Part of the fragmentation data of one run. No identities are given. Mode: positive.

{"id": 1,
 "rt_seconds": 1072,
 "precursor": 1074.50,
 "peakList": [[1067.5375, 999], [534.2920, 984], [1054.5824, 899], [1065.5150, 768], [1062.5862, 703], [1053.9677, 700], [1069.6190, 676], [475.1555, 644], [1067.3745, 581], [1056.4664, 579], [1069.3478, 578], [534.2673, 526], [1062.7493, 512], [1054.3595, 510], [1052.5607, 509], [560.3056, 491], [616.1606, 487], [1072.5483, 450], [1071.4043, 450], [1058.2588, 447], [1057.4641, 447], [608.3022, 435], [1071.7012, 385], [1056.6376, 351], [1070.7638, 321], [1051.6169, 318], [1057.6125, 290], [1058.6464, 290], [1056.0516, 289], [544.3404, 275], [1061.6335, 259]]}

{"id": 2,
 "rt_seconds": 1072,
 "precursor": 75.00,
 "peakList": [[59.0488, 999], [69.0434, 268], [53.0021, 157], [61.0306, 133], [60.0486, 119], [72.0799, 91], [73.0649, 64], [70.0648, 63], [57.0529, 58], [60.0810, 44], [72.0452, 42], [53.0373, 37], [51.0259, 27], [70.0469, 21], [67.0538, 20]]}

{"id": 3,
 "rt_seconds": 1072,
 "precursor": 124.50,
 "peakList": [[118.0862, 999], [58.0652, 679], [59.0486, 339], [91.0546, 286], [65.0379, 278], [119.0838, 248], [59.0734, 224], [117.0705, 211], [121.0300, 194], [77.0371, 173], [122.0914, 158], [73.0631, 154], [109.0118, 124], [53.0390, 116], [114.0866, 113], [60.0501, 92], [72.0813, 90], [67.0547, 83], [93.0600, 82], [100.0724, 82], [108.0780, 77], [109.0847, 76], [79.0554, 76], [105.0702, 75], [106.0637, 75], [103.0539, 75], [81.0667, 70], [104.0638, 67], [55.0556, 64], [120.0783, 62], [66.0430, 60], [81.0489, 58], [51.0226, 58], [69.0705, 54], [78.0396, 54], [57.0309, 47]]}

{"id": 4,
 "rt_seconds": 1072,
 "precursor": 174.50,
 "peakList": [[158.1562, 999], [149.0237, 412], [135.0426, 255], [163.0387, 244], [162.1180, 172], [135.1108, 153], [142.9954, 151], [171.1496, 147], [156.0827, 135], [73.0644, 125], [93.0716, 125], [155.0975, 122], [59.0507, 112], [153.1302, 107], [133.0647, 107], [91.0571, 96], [115.0535, 96], [149.1228, 96], [152.1444, 94], [164.1432, 93], [171.0948, 92], [159.0614, 91], [150.0299, 90], [163.1295, 89], [105.0704, 88], [153.0781, 86], [170.0970, 84], [145.0684, 84], [117.0565, 82], [136.0519, 82], [172.1059, 80], [121.0297, 80], [77.0396, 79], [130.0640, 76], [151.1154, 75], [160.0964, 74]]}

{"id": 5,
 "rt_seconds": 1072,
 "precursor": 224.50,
 "peakList": [[179.1435, 999], [205.1586, 749], [149.0240, 636], [159.0650, 331], [220.1822, 314], [217.1094, 309], [206.1623, 181], [177.0578, 162], [73.0654, 159], [219.1771, 153], [93.0706, 146], [145.1031, 146], [91.0546, 144], [180.1467, 143], [221.1152, 142], [158.0282, 136], [123.0821, 135], [55.0557, 125], [133.1006, 122], [119.0865, 121], [207.1651, 120], [129.0645, 118], [205.1088, 117], [222.1175, 113], [208.1751, 112], [165.0591, 110], [179.1100, 106], [211.2059, 103], [77.0381, 99], [141.0020, 93], [193.1556, 91], [221.1618, 90], [212.1307, 88], [173.0727, 86], [211.1696, 84], [57.0700, 82]]}

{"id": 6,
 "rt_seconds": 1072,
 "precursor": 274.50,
 "peakList": [[149.0238, 999], [270.3178, 207], [150.0287, 120], [256.2995, 104], [221.1178, 80], [205.0878, 57], [253.2206, 42], [95.0862, 41], [201.0472, 40], [81.0705, 38], [57.0707, 36], [67.0546, 34], [121.0275, 32], [271.3170, 32], [261.2245, 28], [229.2135, 26], [133.0995, 24], [251.1980, 23], [197.1310, 23], [135.1166, 23], [254.2246, 23], [149.1347, 21], [98.9842, 21], [151.1107, 20], [131.0870, 20], [147.1202, 20], [269.2154, 20]]}

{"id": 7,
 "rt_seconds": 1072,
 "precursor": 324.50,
 "peakList": [[147.0792, 999], [304.2982, 632], [279.2306, 177], [305.2991, 175], [319.2273, 128], [148.0853, 112], [319.2842, 102], [301.1380, 97], [119.0842, 97], [315.1369, 93], [291.2319, 92], [112.8943, 88], [306.2914, 88], [91.0517, 77], [212.2354, 77], [317.1129, 75], [309.2368, 74], [89.0606, 72], [155.1026, 65], [312.3260, 65], [151.1006, 65], [295.2223, 63], [114.8905, 61], [307.2367, 61], [133.0842, 61], [303.2252, 58], [199.1689, 58], [289.2207, 52], [314.3380, 52], [311.1938, 52], [145.0977, 51], [95.0843, 51], [169.1208, 50], [296.2458, 50], [277.2146, 47], [297.2393, 47]]}

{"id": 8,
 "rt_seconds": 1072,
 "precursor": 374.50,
 "peakList": [[149.0233, 999], [147.0802, 805], [371.1089, 459], [365.2310, 457], [341.2510, 434], [335.2804, 423], [279.2367, 366], [126.0218, 332], [365.1548, 321], [359.3207, 304], [355.0668, 303], [337.2786, 295], [148.0849, 288], [112.8955, 287], [351.1965, 271], [363.2845, 268], [167.0330, 268], [341.0932, 259], [372.2401, 249], [351.2589, 249], [349.1354, 248], [364.2567, 239], [371.3159, 234], [370.3001, 232], [129.0544, 227], [291.2283, 227], [366.2256, 225], [355.1135, 220], [195.1183, 218], [301.2202, 217], [369.2751, 210], [161.1357, 209], [133.0903, 208], [353.2765, 206], [349.2564, 197], [371.2232, 196]]}

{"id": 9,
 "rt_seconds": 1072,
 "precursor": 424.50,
 "peakList": [[85.0273, 999], [319.2849, 833], [357.2400, 330], [336.3094, 263], [395.2932, 210], [413.3011, 209], [279.2311, 200], [320.2889, 195], [409.2952, 182], [151.0966, 180], [133.0885, 166], [407.2722, 166], [60.0797, 153], [144.1001, 153], [185.1179, 123], [407.1354, 119], [69.0686, 116], [391.2878, 112], [400.3371, 112], [396.2984, 112], [365.2667, 107], [112.8944, 104], [406.2689, 102], [409.2198, 99], [414.2071, 96], [86.0292, 95], [377.2867, 95], [393.2800, 95], [358.2434, 95], [422.2570, 95], [95.0853, 93], [422.9847, 93], [411.2981, 91], [263.2364, 89], [89.0580, 86], [177.1252, 81]]}

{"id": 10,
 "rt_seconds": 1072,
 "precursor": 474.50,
 "peakList": [[184.0733, 999], [104.1061, 240], [313.2743, 93], [185.0764, 87], [445.1213, 84], [341.0151, 69], [339.2914, 68], [279.2326, 60], [462.3052, 59], [461.3021, 54], [459.1809, 54], [124.9979, 52], [429.0858, 49], [465.3562, 49], [447.3473, 47], [429.3402, 45], [86.0944, 44], [437.3388, 37], [147.0653, 37], [464.2903, 37], [469.2856, 36], [471.2599, 36], [430.0924, 35], [445.3356, 34], [433.3290, 33], [112.8941, 33], [455.2975, 33], [460.1818, 30], [457.2748, 30], [431.3139, 30], [419.2541, 29], [461.1722, 27], [443.3053, 27], [459.2684, 27], [441.3438, 27], [221.0849, 27]]}

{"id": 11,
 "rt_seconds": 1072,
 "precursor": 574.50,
 "peakList": [[561.3357, 999], [560.3093, 959], [570.3519, 697], [562.3301, 402], [571.3518, 315], [567.1628, 216], [501.2377, 201], [569.3162, 200], [563.3345, 185], [184.0728, 151], [552.3408, 114], [564.3392, 97], [227.2001, 95], [553.3294, 75], [502.2451, 74], [568.1685, 73], [567.2983, 70], [104.1063, 69], [556.3954, 66], [560.3973, 65], [555.3308, 64], [551.1821, 61], [572.3609, 58], [550.3077, 57], [551.3249, 56], [568.3291, 56], [503.2294, 54], [559.2007, 53], [559.2952, 52], [515.3593, 51], [559.4752, 50], [551.6313, 45], [162.9560, 45], [550.6295, 43], [564.4349, 43], [496.3363, 41]]}

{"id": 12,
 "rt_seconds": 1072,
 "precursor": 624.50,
 "peakList": [[616.1761, 999], [617.1803, 435], [610.1815, 377], [611.1844, 274], [355.0710, 239], [612.1879, 234], [608.3060, 189], [609.3084, 132], [614.1827, 125], [618.1838, 110], [606.3778, 107], [621.3657, 98], [557.1652, 95], [534.2986, 84], [616.4536, 82], [227.1998, 81], [356.0717, 78], [560.3066, 73], [618.4400, 63], [221.0841, 62], [357.0701, 59], [613.1778, 59], [600.4337, 58], [621.3072, 54], [549.2346, 51], [608.3944, 49], [607.3009, 49], [281.0550, 46], [603.3151, 46], [615.1977, 45], [610.3163, 43], [619.4130, 43], [613.3253, 43], [619.4943, 42], [619.3370, 39], [622.3699, 38]]}

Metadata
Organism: Homo sapiens
Acquired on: TripleTOF 5600+
This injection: material: serum; clinical group: NASH with hepatocellular carcinoma; method: SWATH positive mode
Study: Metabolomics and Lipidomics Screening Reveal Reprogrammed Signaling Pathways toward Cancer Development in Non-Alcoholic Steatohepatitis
